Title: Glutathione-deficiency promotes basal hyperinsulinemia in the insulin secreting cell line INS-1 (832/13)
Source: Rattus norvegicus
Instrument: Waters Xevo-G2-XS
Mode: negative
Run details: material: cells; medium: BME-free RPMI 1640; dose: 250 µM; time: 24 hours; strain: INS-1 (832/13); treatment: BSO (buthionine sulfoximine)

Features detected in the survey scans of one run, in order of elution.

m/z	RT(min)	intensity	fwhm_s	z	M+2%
463.301	2.76	9.5e3	7	-	-
262.088	2.76	6.4e3	3	-	-
582.320	2.76	1.4e4	8	1	-
283.263	2.76	1.2e4	6	1	-
400.101	2.76	7.3e3	27	-	-
235.077	2.77	1.1e4	4	-	-
558.568	2.77	1.1e4	4	-	-
658.418	2.77	9.2e3	2	-	-
483.272	2.77	3.6e4	2	1	-
713.559	2.77	7.4e3	3	1	-
285.127	2.78	1.1e4	12	-	-
556.554	2.79	1.6e4	4	-	-
506.553	2.79	1.3e4	5	-	-
893.555	2.79	1.0e4	10	1	-
895.565	2.79	9.5e3	10	1	-
868.547	2.79	8.7e3	4	-	-
399.104	2.79	5.2e3	28	-	-
473.145	2.79	9.6e3	8	1	-
687.542	2.80	2.5e4	3	1	10
685.530	2.80	2.4e4	2	1	-
737.534	2.80	2.1e4	3	1	31
908.541	2.80	1.9e4	9	-	-
307.111	2.80	1.8e4	3	1	-
735.522	2.80	1.6e4	2	1	-
235.074	2.80	1.1e4	10	-	-
736.522	2.80	6.6e3	3	-	-
342.077	2.80	5.5e3	26	-	-
935.571	2.80	5.2e3	10	1	-
909.552	2.80	5.3e4	9	1	-
869.552	2.80	2.7e4	9	1	-
544.315	2.80	2.0e4	6	-	-
867.541	2.80	1.7e4	8	1	-
332.058	2.80	1.3e4	22	-	-
251.078	2.81	1.3e4	7	-	-
281.247	2.81	1.3e4	6	1	-
546.314	2.81	6.2e3	6	-	-
907.535	2.82	3.5e4	8	-	-
494.325	2.82	1.8e4	6	1	-
897.564	2.82	5.9e3	9	-	-
542.303	2.82	8.7e3	6	1	-
836.541	2.83	3.7e4	14	1	-
883.835	2.83	3.2e4	7	1	-
832.513	2.83	1.3e4	15	-	-
808.512	2.83	1.1e4	17	-	-
267.067	2.83	9.3e3	10	-	-
237.090	2.83	7.1e3	24	-	-
884.081	2.83	5.9e3	6	-	-
844.546	2.83	5.8e3	8	1	-
911.566	2.83	2.5e4	9	1	-
376.079	2.83	2.2e4	6	1	35
492.311	2.83	1.0e4	6	1	-
480.529	2.84	3.4e4	5	1	-
810.528	2.84	1.8e4	12	1	23
871.544	2.84	1.5e4	9	1	-
255.232	2.84	1.4e4	6	1	-
480.708	2.84	9.4e3	5	-	-
885.852	2.84	1.7e4	6	-	-
843.539	2.84	1.0e4	9	-	-
806.497	2.84	6.8e3	17	-	-
747.498	2.84	6.6e3	13	-	-
782.498	2.84	5.4e3	12	1	-
530.532	2.85	2.9e4	4	-	-
809.516	2.85	5.3e3	14	-	-
339.196	2.85	6.5e3	3	-	-
582.236	2.86	8.1e3	5	1	68
260.919	2.86	5.3e3	3	-	-
526.291	2.86	5.4e4	5	1	-
162.271	2.87	1.3e4	3	-	-
888.563	2.87	1.1e4	10	-	-
267.063	2.87	9.6e3	3	-	-
119.035	2.87	6.7e4	10	1	-
855.504	2.87	2.7e4	8	1	-
862.557	2.87	1.0e4	14	-	-
857.815	2.88	9.7e3	5	-	-
500.503	2.88	6.2e3	3	-	-
466.294	2.88	1.3e4	6	1	-
516.287	2.88	1.1e4	4	1	35
248.970	2.88	8.7e3	15	-	-
157.035	2.89	8.4e3	5	-	-
538.263	2.89	1.8e4	6	1	31
329.192	2.90	7.6e3	3	1	-
432.312	2.90	5.3e3	3	-	-
329.187	2.90	7.5e3	2	1	-
498.261	2.90	5.5e3	5	1	-
234.929	2.91	5.5e3	10	-	-
536.249	2.91	1.0e4	5	1	-
502.274	2.92	3.9e4	3	1	25
197.956	2.92	2.7e4	44	-	-
242.959	2.92	1.7e4	14	-	-
831.505	2.92	1.2e4	8	-	-
278.937	2.92	6.3e3	3	-	-
199.953	2.93	1.3e4	43	-	-
300.066	2.93	6.6e3	25	-	-
346.934	2.93	9.9e3	26	-	-
406.901	2.93	9.2e3	30	1	-
345.938	2.93	6.7e3	17	-	-
255.212	2.93	6.6e3	6	-	-
302.927	2.94	3.1e4	9	-	-
152.001	2.94	9.7e3	24	-	-
330.918	2.94	9.2e3	38	1	47
241.964	2.94	8.1e3	30	-	-
242.962	2.94	1.8e4	5	-	-
464.313	2.94	1.3e4	3	-	-
552.309	2.94	9.7e3	2	1	64
602.301	2.94	9.6e3	2	1	-
265.046	2.94	6.6e3	10	-	-
476.277	2.95	2.9e4	4	1	-
604.308	2.95	7.2e3	2	1	-
278.934	2.95	6.3e3	14	1	43
578.300	2.96	4.9e4	2	1	39
833.520	2.96	3.8e4	9	-	-
398.265	2.96	8.7e3	8	1	-
200.951	2.96	8.4e3	44	-	-
356.914	2.96	6.6e3	31	1	42
303.928	2.96	6.2e3	12	-	-
405.905	2.96	5.9e3	31	-	-
306.159	2.96	5.2e3	2	-	-
528.307	2.96	5.6e4	2	1	-
462.296	2.96	1.0e4	3	1	-
298.066	2.96	7.2e3	6	-	-
214.913	2.97	7.2e3	15	-	-
510.233	2.97	6.3e3	5	1	48
805.487	2.97	6.0e3	11	-	-
224.951	2.97	7.6e3	31	-	-
307.109	2.98	2.0e4	3	1	10
436.282	2.99	1.9e4	2	1	-
450.261	3.00	1.6e4	5	1	-
544.313	3.00	5.9e3	2	1	37
494.323	3.00	5.3e3	2	-	-
807.504	3.00	9.3e3	14	-	-
504.308	3.01	4.9e4	2	1	-
554.299	3.01	4.0e4	2	1	-
306.099	3.01	5.3e3	4	-	-
310.093	3.02	7.4e3	15	-	-
952.592	3.02	6.1e3	3	1	-
950.578	3.02	6.0e3	2	1	-
528.285	3.04	3.4e4	3	1	-
928.588	3.04	9.4e3	3	1	18
926.578	3.04	8.8e3	3	1	-
924.561	3.04	6.2e3	3	1	-
264.090	3.06	1.7e4	3	-	-
524.275	3.06	2.2e4	2	1	-
526.290	3.06	7.3e3	3	1	-
500.278	3.07	5.0e4	2	1	-
296.100	3.07	8.3e3	7	-	-
301.931	3.08	1.5e4	32	-	-
95.933	3.09	5.6e4	8	-	-
140.768	3.09	2.3e4	6	-	-
502.270	3.09	1.2e4	2	1	32
233.907	3.09	6.1e3	6	-	-
318.930	3.09	5.4e3	7	-	-
96.940	3.09	8.0e3	9	-	-
478.291	3.10	3.0e4	2	-	-
235.903	3.11	5.9e3	6	-	-
810.528	3.11	1.4e4	7	1	-
838.557	3.11	7.5e3	7	1	15
345.936	3.11	5.3e3	12	-	-
356.911	3.11	5.2e3	3	-	-
476.275	3.13	8.0e3	2	1	-
893.562	3.13	5.6e3	3	-	-
895.568	3.13	5.6e3	3	1	-
869.554	3.14	1.3e4	4	1	-
224.067	3.14	5.2e3	3	-	-
452.275	3.14	2.5e4	2	1	-
907.535	3.14	1.5e4	3	1	-
867.541	3.14	9.4e3	2	1	-
380.904	3.15	1.7e4	32	-	-
276.930	3.15	1.5e4	35	-	-
265.049	3.15	1.0e4	6	-	-
379.908	3.15	8.4e3	32	-	-
909.550	3.15	2.8e4	3	1	-
911.560	3.15	1.7e4	3	1	21
302.927	3.16	3.1e4	15	-	-
911.567	3.16	1.6e4	3	1	22
885.853	3.16	1.4e4	2	-	-
883.834	3.16	1.0e4	2	-	-
282.956	3.16	8.0e3	30	-	-
943.493	3.16	7.9e3	3	1	46
843.538	3.16	6.6e3	3	1	27
979.467	3.16	6.5e3	3	1	66
941.488	3.16	5.4e3	3	1	-
450.262	3.16	5.4e3	3	1	-
881.520	3.17	5.9e4	2	1	-
871.537	3.17	9.9e3	2	1	26
192.065	3.17	8.5e3	3	-	-
855.501	3.18	1.4e4	2	1	-
303.928	3.18	6.1e3	16	-	-
262.088	3.19	1.1e4	8	-	-
288.101	3.20	2.6e4	3	-	-
861.548	3.20	1.7e4	3	1	21
327.264	3.20	8.6e3	4	1	-
344.974	3.20	6.3e3	34	-	-
235.074	3.20	1.1e4	8	-	-
300.067	3.21	3.4e4	7	-	-
831.503	3.21	8.2e3	3	-	-
833.520	3.21	3.6e4	3	-	-
189.033	3.21	6.7e3	3	-	-
398.265	3.22	1.2e4	2	1	-
366.066	3.24	8.6e3	8	1	-
402.042	3.24	7.6e3	8	-	-
